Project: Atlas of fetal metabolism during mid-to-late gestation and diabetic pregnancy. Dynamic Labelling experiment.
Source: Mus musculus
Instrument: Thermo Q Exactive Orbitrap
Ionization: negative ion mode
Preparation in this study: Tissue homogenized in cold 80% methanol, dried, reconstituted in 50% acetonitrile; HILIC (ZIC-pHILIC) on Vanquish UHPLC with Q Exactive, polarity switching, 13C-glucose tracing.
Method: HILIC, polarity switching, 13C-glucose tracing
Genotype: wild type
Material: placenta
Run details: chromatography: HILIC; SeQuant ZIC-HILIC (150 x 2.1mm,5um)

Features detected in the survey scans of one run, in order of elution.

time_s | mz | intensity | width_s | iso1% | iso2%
542 | 281.9519 | 5.5e4 | 20 | - | -
542 | 228.0616 | 4.7e4 | 17 | - | -
542 | 308.0841 | 4.0e4 | 13 | - | -
542 | 199.0965 | 1.6e4 | 20 | - | -
542 | 156.0111 | 1.6e4 | 39 | - | -
542 | 182.9874 | 1.5e4 | 90 | - | -
545 | 252.9235 | 2.2e5 | 10 | - | -
545 | 297.9546 | 2.1e5 | 13 | - | -
545 | 312.8903 | 1.7e5 | 10 | - | -
545 | 208.0275 | 1.6e5 | 17 | - | -
545 | 117.0084 | 1.2e5 | 10 | - | -
545 | 601.1369 | 1.2e5 | 13 | - | -
545 | 371.1117 | 1.1e5 | 16 | - | -
545 | 422.9707 | 1.1e5 | 13 | - | -
545 | 279.9441 | 1.0e5 | 13 | - | -
545 | 221.0592 | 7.2e4 | 13 | - | -
545 | 399.9024 | 6.3e4 | 16 | - | -
545 | 330.9008 | 5.1e4 | 26 | - | -
545 | 275.9438 | 4.1e4 | 16 | - | -
545 | 235.9123 | 3.7e4 | 26 | - | -
545 | 210.0068 | 3.4e4 | 30 | - | -
545 | 303.9337 | 3.3e4 | 13 | - | -
545 | 319.9365 | 2.8e4 | 13 | - | -
545 | 155.1063 | 1.6e4 | 20 | - | -
545 | 122.0315 | 1.6e4 | 49 | - | -
548 | 122.9055 | 2.3e5 | 16 | - | -
548 | 292.9228 | 2.1e5 | 13 | - | -
548 | 357.9465 | 2.0e5 | 13 | - | -
548 | 196.8937 | 1.4e5 | 20 | - | -
548 | 220.8828 | 1.4e5 | 10 | - | -
548 | 140.9160 | 1.3e5 | 16 | - | -
548 | 379.9284 | 1.1e5 | 20 | - | -
548 | 158.9239 | 1.0e5 | 20 | - | -
548 | 280.0126 | 9.2e4 | 17 | - | -
548 | 178.8830 | 6.4e4 | 26 | - | -
548 | 335.9647 | 5.3e4 | 13 | - | -
548 | 477.9049 | 4.4e4 | 13 | - | -
548 | 341.0872 | 4.1e4 | 13 | - | -
548 | 575.8812 | 3.0e4 | 16 | - | -
548 | 255.9121 | 1.8e4 | 16 | - | -
552 | 198.9168 | 2.4e5 | 26 | - | -
552 | 238.9761 | 1.8e5 | 16 | - | -
552 | 334.8787 | 1.8e5 | 20 | - | -
552 | 356.9983 | 1.7e5 | 20 | - | -
552 | 336.8864 | 1.4e5 | 23 | - | -
552 | 378.9802 | 8.1e4 | 23 | - | -
552 | 412.8810 | 7.1e4 | 16 | - | -
552 | 356.8604 | 6.9e4 | 27 | - | -
552 | 254.9359 | 6.1e4 | 16 | - | -
552 | 264.0717 | 5.7e4 | 13 | - | -
552 | 318.8757 | 5.1e4 | 23 | - | -
552 | 98.9724 | 4.2e4 | 20 | - | -
552 | 272.9467 | 3.7e4 | 16 | - | -
552 | 476.9566 | 3.4e4 | 17 | - | -
552 | 454.8373 | 3.2e4 | 17 | - | -
552 | 416.9644 | 3.0e4 | 23 | - | -
552 | 280.9089 | 2.5e4 | 27 | - | -
552 | 476.8188 | 2.2e4 | 17 | - | -
552 | 525.9915 | 2.0e4 | 13 | - | -
552 | 310.0525 | 1.6e4 | 13 | - | -
555 | 610.1639 | 2.2e5 | 16 | 25 | -
555 | 782.1420 | 1.3e5 | 23 | 36 | -
555 | 252.9723 | 1.2e5 | 13 | - | -
555 | 316.9532 | 1.1e5 | 20 | - | -
555 | 72.9917 | 9.8e4 | 16 | - | -
555 | 90.0264 | 7.4e4 | 16 | - | -
555 | 298.0453 | 7.1e4 | 13 | - | -
555 | 238.9097 | 7.0e4 | 30 | - | -
555 | 387.1163 | 6.5e4 | 17 | - | -
555 | 276.8943 | 6.0e4 | 27 | - | -
555 | 72.0158 | 5.8e4 | 13 | - | -
555 | 434.8628 | 5.4e4 | 20 | - | -
555 | 232.9014 | 3.4e4 | 23 | - | -
555 | 96.9716 | 3.2e4 | 23 | - | -
555 | 125.8989 | 2.4e4 | 123 | - | -
555 | 91.0296 | 2.3e4 | 20 | - | -
555 | 109.0281 | 1.8e4 | 36 | - | -
555 | 108.0204 | 1.5e4 | 17 | - | -
558 | 313.9682 | 6.3e4 | 23 | - | -
558 | 235.9906 | 6.1e4 | 23 | - | -
558 | 565.0105 | 6.0e4 | 13 | - | -
558 | 192.0502 | 5.9e4 | 13 | - | -
558 | 392.9415 | 5.6e4 | 20 | - | -
558 | 349.0207 | 5.2e4 | 20 | - | -
558 | 260.8917 | 5.1e4 | 30 | - | -
558 | 428.0144 | 3.9e4 | 27 | - | -
558 | 358.8863 | 2.9e4 | 43 | - | -
558 | 294.9048 | 2.5e4 | 23 | - | -
558 | 456.8453 | 2.5e4 | 20 | - | -
558 | 352.8605 | 2.1e4 | 17 | - | -
558 | 318.9597 | 1.5e4 | 13 | - | -
558 | 155.0701 | 1.3e4 | 23 | - | -
562 | 171.9994 | 1.2e5 | 13 | - | -
562 | 118.9502 | 1.0e5 | 83 | - | -
562 | 279.5658 | 8.8e4 | 13 | - | -
562 | 582.1204 | 8.4e4 | 13 | - | -
562 | 203.0662 | 8.1e4 | 13 | - | -
562 | 220.8987 | 7.6e4 | 30 | - | -
562 | 136.9608 | 5.2e4 | 80 | - | -
562 | 200.9422 | 4.1e4 | 80 | - | -
562 | 396.8525 | 3.1e4 | 23 | - | -
562 | 298.8763 | 2.6e4 | 63 | - | -
562 | 176.9426 | 2.0e4 | 13 | - | -
562 | 340.8752 | 2.0e4 | 43 | - | -
562 | 300.9016 | 1.6e4 | 17 | - | -
562 | 173.0808 | 1.3e4 | 23 | - | -
565 | 292.0424 | 2.3e5 | 13 | - | -
565 | 293.0458 | 1.5e5 | 13 | - | -
565 | 387.0088 | 8.2e4 | 13 | - | -
565 | 408.9906 | 7.2e4 | 13 | - | -
565 | 294.0487 | 5.9e4 | 16 | - | -
565 | 335.1565 | 5.7e4 | 13 | - | -
565 | 405.1266 | 5.0e4 | 13 | - | -
565 | 145.0969 | 4.2e4 | 16 | - | -
565 | 380.8679 | 1.8e4 | 17 | - | -
568 | 187.1076 | 1.5e5 | 16 | - | -
568 | 228.9955 | 1.5e5 | 13 | - | -
568 | 763.1895 | 1.4e5 | 26 | 29 | -
568 | 328.9362 | 1.4e5 | 16 | - | -
568 | 75.0074 | 1.4e5 | 36 | - | -
568 | 319.0428 | 1.3e5 | 30 | 14 | -
568 | 313.1705 | 1.2e5 | 16 | - | -
568 | 422.0250 | 9.4e4 | 16 | - | -
568 | 157.0104 | 9.2e4 | 13 | - | -
568 | 444.0901 | 6.0e4 | 13 | - | -
568 | 189.1144 | 5.1e4 | 13 | - | -
568 | 348.9544 | 4.4e4 | 16 | - | -
568 | 497.0534 | 4.2e4 | 13 | - | -
568 | 346.9466 | 3.6e4 | 20 | - | -
568 | 326.9725 | 3.5e4 | 13 | - | -
568 | 806.2318 | 2.6e4 | 16 | - | -
568 | 139.0419 | 2.5e4 | 13 | - | -
568 | 132.0555 | 2.3e4 | 26 | - | -
568 | 83.0237 | 2.1e4 | 60 | - | -
568 | 73.9133 | 2.1e4 | 13 | - | -
572 | 189.0505 | 2.3e5 | 16 | - | -
572 | 152.9849 | 1.9e5 | 16 | - | -
572 | 535.0355 | 1.7e5 | 23 | 21 | -
572 | 217.9730 | 1.1e5 | 16 | - | -
572 | 239.0026 | 1.0e5 | 36 | - | -
572 | 390.9532 | 1.0e5 | 23 | - | -
572 | 310.9876 | 9.8e4 | 30 | - | -
572 | 182.0116 | 5.8e4 | 16 | - | -
572 | 270.0284 | 5.1e4 | 23 | - | -
572 | 486.0309 | 4.8e4 | 13 | - | -
572 | 503.1602 | 4.7e4 | 26 | - | -
572 | 135.0328 | 4.3e4 | 26 | - | -
572 | 226.0016 | 2.9e4 | 13 | - | -
572 | 545.1703 | 2.2e4 | 20 | - | -
572 | 567.1523 | 1.7e4 | 16 | - | -
575 | 106.9795 | 1.9e5 | 16 | - | -
575 | 79.9556 | 1.8e5 | 16 | - | -
575 | 549.9510 | 1.6e5 | 19 | - | -
575 | 647.9277 | 1.4e5 | 16 | - | -
575 | 565.9535 | 1.1e5 | 16 | - | -
575 | 125.0054 | 8.1e4 | 13 | - | -
575 | 338.9876 | 8.0e4 | 16 | - | -
575 | 543.9427 | 7.0e4 | 13 | - | -
575 | 203.1026 | 6.3e4 | 13 | - | -
575 | 583.9640 | 5.4e4 | 16 | - | -
575 | 78.9553 | 4.9e4 | 16 | - | -
575 | 182.9956 | 4.7e4 | 16 | - | -
575 | 669.9091 | 4.6e4 | 19 | - | -
575 | 687.1950 | 4.6e4 | 23 | - | -
575 | 645.9199 | 4.4e4 | 13 | - | -
575 | 739.0563 | 4.3e4 | 16 | - | -
575 | 603.9632 | 4.2e4 | 13 | - | -
575 | 360.9697 | 3.4e4 | 13 | - | -
575 | 668.9876 | 3.3e4 | 13 | - | -
575 | 745.9040 | 2.9e4 | 16 | - | -
575 | 447.9333 | 2.5e4 | 13 | - | -
575 | 565.9253 | 2.3e4 | 13 | - | -
575 | 383.1184 | 1.8e4 | 13 | - | -
578 | 282.0197 | 1.7e5 | 13 | - | -
578 | 685.0046 | 1.6e5 | 16 | 29 | -
578 | 289.1147 | 1.4e5 | 13 | - | -
578 | 593.0484 | 9.2e4 | 13 | - | -
578 | 504.0827 | 8.8e4 | 19 | - | -
578 | 111.0186 | 7.0e4 | 16 | - | -
578 | 590.0375 | 7.0e4 | 13 | - | -
578 | 669.0202 | 6.8e4 | 13 | - | -
578 | 706.9865 | 6.6e4 | 13 | - | -
578 | 609.0089 | 6.4e4 | 13 | - | -
578 | 262.9932 | 6.0e4 | 13 | - | -
578 | 240.5466 | 6.0e4 | 13 | - | -
578 | 104.0339 | 5.4e4 | 13 | - | -
578 | 176.0187 | 5.3e4 | 13 | - | -
578 | 222.0608 | 4.3e4 | 13 | - | -
578 | 176.0551 | 3.1e4 | 17 | - | -
578 | 526.0641 | 2.6e4 | 13 | - | -
578 | 398.9542 | 2.2e4 | 20 | - | -
578 | 297.2427 | 1.7e4 | 304 | - | -
578 | 133.9904 | 1.6e4 | 100 | - | -
581 | 772.2167 | 1.7e5 | 13 | - | -
581 | 388.9647 | 1.5e5 | 30 | - | -
581 | 424.9759 | 9.7e4 | 13 | - | -
581 | 323.0276 | 5.1e4 | 16 | - | -
581 | 466.9414 | 4.9e4 | 30 | - | -
581 | 387.9685 | 4.1e4 | 30 | - | -
581 | 385.6049 | 2.2e4 | 13 | - | -
581 | 767.2439 | 1.6e4 | 23 | - | -
584 | 296.0074 | 2.1e5 | 40 | - | -
584 | 175.0348 | 1.7e5 | 13 | - | -
584 | 384.0317 | 1.4e5 | 13 | - | -
584 | 254.9902 | 7.0e4 | 13 | - | -
584 | 308.9777 | 6.8e4 | 13 | - | -
584 | 316.9800 | 6.6e4 | 33 | - | -
584 | 338.8860 | 5.5e4 | 67 | - | -
584 | 260.9094 | 5.1e4 | 84 | - | -
584 | 211.0003 | 4.8e4 | 17 | - | -
584 | 274.8715 | 3.3e4 | 23 | - | -
584 | 406.0157 | 3.1e4 | 23 | - | -
584 | 313.0340 | 3.0e4 | 47 | - | -
584 | 238.0063 | 2.5e4 | 33 | - | -
584 | 356.8972 | 2.4e4 | 31 | - | -
584 | 176.9428 | 2.0e4 | 27 | - | -
584 | 300.9020 | 1.9e4 | 41 | - | -
588 | 312.8904 | 1.6e5 | 34 | - | -
588 | 536.0671 | 1.5e5 | 13 | - | -
588 | 271.9993 | 8.4e4 | 13 | - | -
588 | 402.0796 | 7.2e4 | 13 | - | -
588 | 195.0499 | 7.1e4 | 37 | - | -
588 | 294.8797 | 6.7e4 | 40 | - | -
588 | 330.9009 | 5.6e4 | 31 | - | -
588 | 235.9123 | 4.2e4 | 31 | - | -
588 | 175.9453 | 3.5e4 | 67 | - | -
588 | 372.8566 | 2.7e4 | 27 | - | -
588 | 313.8899 | 2.5e4 | 24 | - | -
588 | 198.9356 | 2.3e4 | 41 | - | -
591 | 282.0282 | 2.3e5 | 24 | 9 | -
591 | 378.9802 | 1.5e5 | 17 | - | -
591 | 447.0615 | 1.2e5 | 14 | - | -
591 | 356.9985 | 1.1e5 | 14 | - | -
591 | 414.9760 | 1.1e5 | 17 | - | -
591 | 387.1070 | 1.0e5 | 17 | - | -
591 | 281.0037 | 7.5e4 | 14 | - | -
591 | 416.9649 | 5.8e4 | 14 | - | -
591 | 431.0965 | 5.4e4 | 17 | - | -
591 | 140.9851 | 2.7e4 | 31 | - | -
591 | 272.0882 | 1.5e4 | 17 | - | -
591 | 267.0715 | 1.3e4 | 14 | - | -
594 | 241.0587 | 2.3e5 | 27 | - | -
594 | 246.0612 | 1.8e5 | 14 | - | -
594 | 340.9393 | 1.1e5 | 20 | - | -
594 | 199.0001 | 1.0e5 | 17 | - | -
594 | 158.0810 | 1.0e5 | 14 | - | -
594 | 244.9517 | 9.5e4 | 17 | - | -
594 | 265.9725 | 7.5e4 | 14 | - | -
594 | 166.9738 | 6.5e4 | 17 | - | -
594 | 202.0711 | 6.0e4 | 17 | - | -
594 | 118.9972 | 5.3e4 | 31 | - | -
594 | 138.9789 | 5.2e4 | 14 | - | -
594 | 311.1680 | 2.7e4 | 40 | - | -
594 | 125.0231 | 2.1e4 | 71 | - | -
594 | 141.0015 | 1.2e4 | 31 | - | -
594 | 180.9882 | 1.1e4 | 31 | - | -
598 | 201.1346 | 9.2e4 | 17 | - | -
598 | 224.9149 | 7.0e4 | 44 | - | -
598 | 175.0237 | 4.1e4 | 20 | - | -
598 | 307.9944 | 3.6e4 | 67 | - | -
598 | 360.8681 | 2.9e4 | 44 | - | -
598 | 149.0079 | 2.4e4 | 21 | - | -
598 | 253.9230 | 2.4e4 | 24 | - | -
598 | 229.0708 | 1.9e4 | 38 | - | -
598 | 184.0603 | 1.6e4 | 61 | - | -
598 | 305.2149 | 1.5e4 | 44 | - | -
598 | 173.0807 | 1.2e4 | 41 | - | -
601 | 316.0335 | 1.9e5 | 14 | - | -
601 | 742.0666 | 1.5e5 | 14 | - | -
601 | 827.2659 | 1.5e5 | 21 | 38 | -
601 | 274.1403 | 1.0e5 | 14 | - | -
601 | 254.0334 | 6.9e4 | 17 | - | -
601 | 286.0125 | 5.9e4 | 90 | - | -
601 | 196.9278 | 5.9e4 | 51 | - | -
601 | 318.0935 | 5.8e4 | 14 | - | -
601 | 272.0441 | 4.8e4 | 14 | - | -
601 | 349.0531 | 4.7e4 | 20 | - | -
601 | 392.0759 | 4.7e4 | 14 | - | -
601 | 136.9900 | 3.8e4 | 57 | - | -
601 | 295.9656 | 3.6e4 | 31 | - | -
601 | 314.8867 | 3.0e4 | 41 | - | -
601 | 263.0410 | 2.9e4 | 27 | - | -
601 | 259.0115 | 2.7e4 | 27 | - | -
601 | 156.9429 | 2.3e4 | 31 | - | -
601 | 208.9335 | 2.1e4 | 24 | - | -
601 | 849.2476 | 2.1e4 | 14 | - | -
601 | 258.9029 | 1.8e4 | 38 | - | -
601 | 325.1834 | 1.7e4 | 27 | - | -
601 | 264.9078 | 1.6e4 | 34 | - | -
601 | 331.0710 | 1.6e4 | 38 | - | -
601 | 218.9099 | 1.6e4 | 34 | - | -
601 | 166.0602 | 1.4e4 | 38 | - | -
601 | 171.9590 | 1.3e4 | 24 | - | -
601 | 178.9170 | 1.3e4 | 34 | - | -
601 | 408.8898 | 1.3e4 | 41 | - | -
601 | 97.0281 | 1.0e4 | 21 | - | -
605 | 402.0098 | 2.1e5 | 17 | - | -
605 | 288.9588 | 1.4e5 | 14 | - | -
605 | 206.9666 | 1.3e5 | 17 | - | -
605 | 366.9357 | 1.1e5 | 14 | - | -
605 | 168.9800 | 1.1e5 | 14 | - | -
605 | 229.9510 | 9.4e4 | 17 | - | -
605 | 232.9238 | 8.0e4 | 34 | - | -
605 | 336.8976 | 7.1e4 | 48 | 19 | -
605 | 122.9662 | 6.8e4 | 51 | - | -
605 | 228.9485 | 5.6e4 | 14 | - | -
605 | 228.9310 | 5.5e4 | 38 | - | -
605 | 158.9427 | 3.9e4 | 80 | - | -
605 | 307.1504 | 3.7e4 | 24 | - | -
605 | 204.9122 | 3.7e4 | 41 | - | -
605 | 304.9185 | 3.6e4 | 17 | - | -
605 | 326.9254 | 3.3e4 | 14 | - | -
605 | 320.8946 | 3.2e4 | 38 | - | -
605 | 291.9689 | 3.2e4 | 14 | - | -
605 | 174.9534 | 3.0e4 | 31 | - | -
605 | 134.9718 | 2.9e4 | 44 | - | -
605 | 256.8949 | 2.4e4 | 41 | - | -
605 | 357.1060 | 2.2e4 | 14 | - | -
605 | 347.9865 | 1.8e4 | 21 | - | -
605 | 103.0024 | 1.8e4 | 27 | - | -
605 | 240.8889 | 1.7e4 | 38 | - | -
605 | 233.9234 | 1.5e4 | 17 | - | -
605 | 438.8452 | 1.5e4 | 34 | - | -
605 | 272.0180 | 1.2e4 | 21 | - | -
608 | 173.9563 | 5.3e4 | 31 | - | -
608 | 162.9592 | 4.8e4 | 34 | - | -
608 | 288.0831 | 4.6e4 | 14 | - | -
608 | 167.9432 | 2.5e4 | 74 | - | -
608 | 244.9051 | 2.2e4 | 38 | - | -
608 | 292.8909 | 2.1e4 | 34 | - | -
608 | 174.0396 | 2.1e4 | 31 | - | -
608 | 156.9538 | 1.9e4 | 24 | - | -
608 | 184.9669 | 1.3e4 | 38 | - | -
608 | 275.9346 | 1.2e4 | 24 | - | -
612 | 390.9804 | 1.9e5 | 14 | 12 | -
612 | 209.0293 | 1.8e5 | 31 | - | -
612 | 211.9956 | 1.8e5 | 14 | - | -
612 | 195.9048 | 1.1e5 | 38 | - | -
612 | 281.0038 | 1.1e5 | 14 | - | -
612 | 312.0069 | 1.1e5 | 17 | - | -
612 | 200.9853 | 7.2e4 | 17 | - | -
612 | 330.0223 | 6.8e4 | 14 | - | -
612 | 389.9839 | 5.0e4 | 14 | - | -
612 | 192.9103 | 4.1e4 | 37 | - | -
612 | 269.0136 | 3.5e4 | 11 | - | -
612 | 258.0378 | 3.3e4 | 14 | - | -
612 | 105.9346 | 3.0e4 | 34 | - | -
612 | 468.9571 | 2.7e4 | 14 | - | -
612 | 236.9209 | 2.3e4 | 38 | - | -
612 | 929.2977 | 2.1e4 | 31 | - | -
612 | 214.9387 | 1.3e4 | 38 | - | -
612 | 219.9390 | 1.3e4 | 27 | - | -
612 | 377.1411 | 1.1e4 | 21 | - | -
615 | 272.8827 | 2.0e5 | 17 | - | -
615 | 117.9273 | 5.2e4 | 17 | - | -
615 | 171.9093 | 5.0e4 | 13 | - | -
615 | 338.0655 | 4.5e4 | 14 | - | -
615 | 273.8826 | 4.0e4 | 24 | - | -
615 | 194.9390 | 3.9e4 | 31 | - | -
615 | 206.9490 | 1.6e4 | 34 | - | -
615 | 94.9824 | 1.2e4 | 38 | - | -
619 | 138.9862 | 2.0e5 | 17 | - | -
619 | 209.9749 | 1.6e5 | 17 | - | -
619 | 289.9484 | 1.6e5 | 17 | - | -
619 | 348.9154 | 1.2e5 | 13 | - | -
619 | 192.9606 | 9.9e4 | 13 | - | -
619 | 150.9611 | 9.7e4 | 13 | - | -
619 | 236.0225 | 9.7e4 | 13 | - | -
619 | 290.9458 | 9.6e4 | 13 | - | -
619 | 216.9333 | 7.7e4 | 13 | - | -
619 | 269.9421 | 7.6e4 | 13 | - | -
619 | 205.0343 | 7.4e4 | 17 | - | -
619 | 206.0458 | 7.0e4 | 48 | - | -
619 | 228.9202 | 6.8e4 | 13 | - | -
619 | 197.9568 | 5.7e4 | 24 | - | -
619 | 665.0669 | 5.4e4 | 17 | - | -
619 | 262.9527 | 5.4e4 | 13 | - | -
619 | 340.9295 | 5.0e4 | 13 | - | -
619 | 114.9830 | 4.9e4 | 13 | - | -
619 | 137.9898 | 4.8e4 | 13 | - | -
619 | 358.8789 | 2.1e4 | 27 | - | -
619 | 279.9059 | 1.2e4 | 21 | - | -
619 | 260.9283 | 1.1e4 | 21 | - | -
622 | 198.9532 | 2.2e5 | 21 | - | -
622 | 365.9294 | 8.2e4 | 13 | - | -
622 | 444.9029 | 5.6e4 | 13 | - | -
622 | 989.3181 | 3.5e4 | 20 | - | -
622 | 199.9529 | 2.1e4 | 21 | - | -
622 | 204.9979 | 1.7e4 | 24 | - | -
622 | 200.9498 | 1.4e4 | 17 | - | -
625 | 351.0559 | 1.0e5 | 13 | - | -
625 | 293.5333 | 4.9e4 | 13 | - | -
625 | 238.9000 | 4.9e4 | 17 | - | -
625 | 224.9055 | 4.2e4 | 23 | - | -
629 | 169.9839 | 1.9e5 | 13 | - | -
629 | 244.9516 | 1.8e5 | 13 | - | -
629 | 226.9409 | 1.6e5 | 13 | - | -
629 | 308.0473 | 1.5e5 | 16 | - | -
629 | 98.9629 | 1.2e5 | 16 | - | -
629 | 322.9289 | 1.2e5 | 13 | - | -
